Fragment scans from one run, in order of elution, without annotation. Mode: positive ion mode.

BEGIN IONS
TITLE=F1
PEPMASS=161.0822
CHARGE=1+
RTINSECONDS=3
79.029 8
92.050 10
93.045 60
94.040 2
95.060 16
96.044 21
105.070 11
107.061 4
108.056 7
110.060 3
111.055 4
119.060 24
119.086 4
120.056 91
121.063 26
133.065 3
133.101 5
134.071 19
136.051 4
144.056 2
146.072 3
161.082 100
END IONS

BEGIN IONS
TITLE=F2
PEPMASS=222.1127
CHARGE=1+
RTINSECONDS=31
84.906 2
91.054 10
100.122 2
118.041 3
119.049 39
135.044 12
145.065 2
163.040 19
163.075 8
178.123 35
198.978 3
209.943 2
222.113 100
END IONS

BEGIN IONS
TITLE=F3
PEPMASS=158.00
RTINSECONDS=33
78.997 12
97.008 37
106.992 56
111.968 4
125.003 100
130.017 2
158.003 2
END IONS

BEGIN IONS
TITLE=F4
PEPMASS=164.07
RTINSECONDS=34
82.014 27
100.024 100
118.035 30
123.040 6
141.051 2
146.063 2
END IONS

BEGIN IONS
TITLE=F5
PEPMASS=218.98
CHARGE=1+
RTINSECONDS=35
84.960 3
116.989 1
134.999 2
153.010 1
162.994 3
172.978 3
182.961 1
190.953 1
190.989 17
195.973 2
200.973 18
213.986 1
218.984 100
END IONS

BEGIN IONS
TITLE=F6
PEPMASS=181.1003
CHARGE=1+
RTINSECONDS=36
96.995 11
120.048 9
138.058 6
145.079 22
146.063 100
163.090 6
164.074 93
181.100 27
END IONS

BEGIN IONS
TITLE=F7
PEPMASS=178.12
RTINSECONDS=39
91.054 12
119.049 44
178.123 100
END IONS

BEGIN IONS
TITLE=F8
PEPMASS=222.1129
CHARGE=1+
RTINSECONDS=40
91.054 4
98.060 2
117.070 1
119.049 7
126.055 5
133.065 1
135.044 3
138.055 8
144.065 4
145.065 2
150.091 1
158.081 7
162.092 1
162.127 1
163.039 29
163.076 9
168.066 3
176.070 1
176.106 1
178.087 1
178.122 10
180.901 1
186.076 2
204.086 1
204.102 4
204.138 5
205.097 1
222.113 100
END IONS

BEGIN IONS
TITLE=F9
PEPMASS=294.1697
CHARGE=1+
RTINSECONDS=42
234.150 1
276.120 1
276.161 1
294.170 100
END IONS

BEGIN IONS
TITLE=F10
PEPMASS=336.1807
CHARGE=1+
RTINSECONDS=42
290.141 1
318.141 1
318.175 3
319.128 1
336.181 100
END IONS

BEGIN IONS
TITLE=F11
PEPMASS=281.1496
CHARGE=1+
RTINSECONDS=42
123.079 1
147.092 1
207.112 1
219.149 1
221.129 1
235.148 1
245.129 19
263.104 1
263.139 21
281.150 100
END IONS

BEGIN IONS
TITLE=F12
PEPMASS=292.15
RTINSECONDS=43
176.144 37
232.134 14
246.150 32
274.115 21
274.145 100
274.183 21
275.139 50
END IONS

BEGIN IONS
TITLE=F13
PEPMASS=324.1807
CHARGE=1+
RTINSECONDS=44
252.123 1
264.160 1
306.170 2
306.207 1
307.127 1
324.180 100
END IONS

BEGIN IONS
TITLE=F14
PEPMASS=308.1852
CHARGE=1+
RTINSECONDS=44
80.948 1
248.128 1
290.143 1
290.176 2
291.134 1
308.185 100
END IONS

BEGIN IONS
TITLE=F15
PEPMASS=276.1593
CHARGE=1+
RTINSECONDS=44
214.158 1
216.103 1
230.119 1
258.113 1
258.148 3
276.160 100
END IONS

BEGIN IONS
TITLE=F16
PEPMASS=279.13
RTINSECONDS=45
84.960 24
98.975 5
131.998 5
136.076 5
149.024 50
168.863 5
173.012 5
176.107 5
196.856 11
201.007 19
214.868 39
217.098 7
217.135 7
219.018 10
232.878 72
233.070 6
233.091 7
233.129 20
235.144 7
243.114 7
247.108 19
250.889 33
251.045 7
251.081 7
261.089 14
261.123 100
262.106 7
269.055 6
END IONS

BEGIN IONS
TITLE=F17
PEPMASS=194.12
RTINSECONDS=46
78.985 1
82.933 6
88.022 2
96.995 19
99.044 1
101.952 1
107.049 1
118.955 2
127.039 1
129.947 1
132.074 1
134.886 5
135.044 3
137.083 1
141.970 12
142.978 7
147.957 1
149.059 1
152.897 2
152.963 1
156.958 3
170.973 20
176.070 1
176.110 9
189.001 1
194.120 100
END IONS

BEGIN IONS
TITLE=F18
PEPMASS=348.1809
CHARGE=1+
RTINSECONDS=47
80.102 1
105.086 1
136.061 3
165.887 2
179.812 2
213.058 2
304.162 2
330.101 2
330.174 2
348.181 100
END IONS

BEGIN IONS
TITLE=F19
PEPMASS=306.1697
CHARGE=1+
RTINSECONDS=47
79.016 1
111.044 1
215.184 1
288.161 2
306.170 100
END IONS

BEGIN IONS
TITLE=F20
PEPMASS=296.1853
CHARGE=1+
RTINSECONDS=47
251.103 1
278.150 2
296.186 100
END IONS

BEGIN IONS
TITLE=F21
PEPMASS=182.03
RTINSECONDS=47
80.945 3
116.966 12
130.982 15
144.998 11
156.998 7
159.013 100
END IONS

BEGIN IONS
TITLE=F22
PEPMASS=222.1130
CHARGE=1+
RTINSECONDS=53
91.054 13
97.028 1
98.086 1
101.024 2
118.041 2
119.049 40
126.055 2
135.044 12
138.054 4
163.039 9
163.075 2
178.123 41
186.076 1
204.103 2
206.813 1
216.970 1
222.112 100
END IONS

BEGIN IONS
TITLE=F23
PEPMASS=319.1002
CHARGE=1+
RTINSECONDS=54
187.057 2
201.960 1
267.883 4
287.072 2
319.099 100
END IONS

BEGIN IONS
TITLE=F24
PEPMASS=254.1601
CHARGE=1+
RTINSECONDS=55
101.023 100
127.039 81
145.049 64
230.993 74
END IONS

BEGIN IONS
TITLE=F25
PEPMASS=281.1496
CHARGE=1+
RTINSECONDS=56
124.927 1
133.101 1
217.123 2
219.903 1
245.129 27
257.968 2
263.044 2
263.139 23
281.150 100
END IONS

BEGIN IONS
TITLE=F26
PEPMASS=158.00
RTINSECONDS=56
78.997 13
97.008 36
106.992 57
125.003 100
158.003 2
END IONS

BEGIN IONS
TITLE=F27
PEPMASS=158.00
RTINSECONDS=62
78.997 12
97.008 32
106.992 57
111.968 4
112.076 2
125.003 100
158.003 2
END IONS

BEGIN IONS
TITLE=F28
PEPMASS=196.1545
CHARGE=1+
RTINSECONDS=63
89.060 9
90.063 4
113.963 3
151.097 5
153.016 2
155.012 40
156.991 4
171.027 5
173.022 100
175.001 21
178.028 15
190.985 3
END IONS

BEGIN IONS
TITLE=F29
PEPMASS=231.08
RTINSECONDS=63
109.115 2
164.950 24
166.946 23
182.961 12
184.957 15
186.936 4
189.962 47
192.945 100
207.972 76
210.956 49
END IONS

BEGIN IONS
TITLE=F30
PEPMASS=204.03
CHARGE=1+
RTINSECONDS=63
153.016 7
171.026 12
173.006 3
181.011 100
182.990 18
204.028 3
END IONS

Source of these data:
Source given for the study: environmental samples
Instrument: Q Exactive
Setting: coral reef
Extract: PPL solid phase extraction
Material: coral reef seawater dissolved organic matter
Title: Coral Reef DOM - HRAMP
Keywords: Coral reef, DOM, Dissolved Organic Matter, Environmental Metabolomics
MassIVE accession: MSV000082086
